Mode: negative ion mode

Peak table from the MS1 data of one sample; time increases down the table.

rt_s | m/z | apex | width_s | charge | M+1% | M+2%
1025 | 956.542 | 3.8e1 | 4 | - | - | -
1026 | 876.466 | 7.7e1 | 4 | - | - | -
1026 | 1240.908 | 5.8e1 | 11 | - | - | -
1026 | 885.485 | 2.9e1 | 5 | - | - | -
1026 | 711.505 | 5.6e1 | 7 | - | - | -
1026 | 1101.824 | 4.4e1 | 4 | - | - | -
1026 | 843.449 | 3.6e1 | 12 | - | - | -
1026 | 914.703 | 3.3e1 | 4 | - | - | -
1026 | 988.796 | 2.5e1 | 3 | - | - | -
1027 | 885.675 | 5.9e1 | 3 | - | - | -
1027 | 1225.886 | 5.6e1 | 3 | - | - | -
1027 | 916.497 | 3.5e1 | 4 | - | - | -
1027 | 845.463 | 6.8e1 | 8 | - | - | -
1027 | 830.468 | 6.0e1 | 13 | - | - | -
1027 | 1051.796 | 5.4e1 | 8 | - | - | -
1027 | 199.856 | 4.8e1 | 7 | - | - | -
1027 | 764.599 | 4.1e1 | 5 | - | - | -
1027 | 958.740 | 3.5e1 | 4 | - | - | -
1028 | 1008.757 | 4.1e1 | 12 | - | - | -
1028 | 1130.838 | 3.3e1 | 3 | - | - | -
1028 | 1027.811 | 3.0e1 | 4 | - | - | -
1028 | 1140.849 | 2.4e1 | 5 | - | - | -
1028 | 1241.909 | 4.5e1 | 4 | - | - | -
1028 | 1157.860 | 4.0e1 | 6 | - | - | -
1028 | 1116.832 | 3.0e1 | 5 | - | - | -
1028 | 709.491 | 2.9e1 | 5 | - | - | -
1028 | 994.754 | 2.7e1 | 4 | - | - | -
1028 | 1268.909 | 2.6e1 | 6 | - | - | -
1028 | 1113.845 | 2.2e1 | 5 | - | - | -
1029 | 991.745 | 4.1e1 | 4 | - | - | -
1029 | 1129.848 | 3.6e1 | 5 | - | - | -
1029 | 877.474 | 3.3e1 | 4 | - | - | -
1029 | 1127.838 | 3.1e1 | 9 | - | - | -
1029 | 807.623 | 3.0e1 | 5 | - | - | -
1029 | 1058.790 | 2.9e1 | 7 | - | - | -
1029 | 1158.830 | 2.6e1 | 4 | - | - | -
1029 | 1093.839 | 7.4e1 | 7 | - | - | -
1029 | 1151.851 | 5.0e1 | 5 | - | - | -
1029 | 1255.904 | 4.1e1 | 5 | - | - | -
1029 | 846.466 | 3.7e1 | 6 | - | - | -
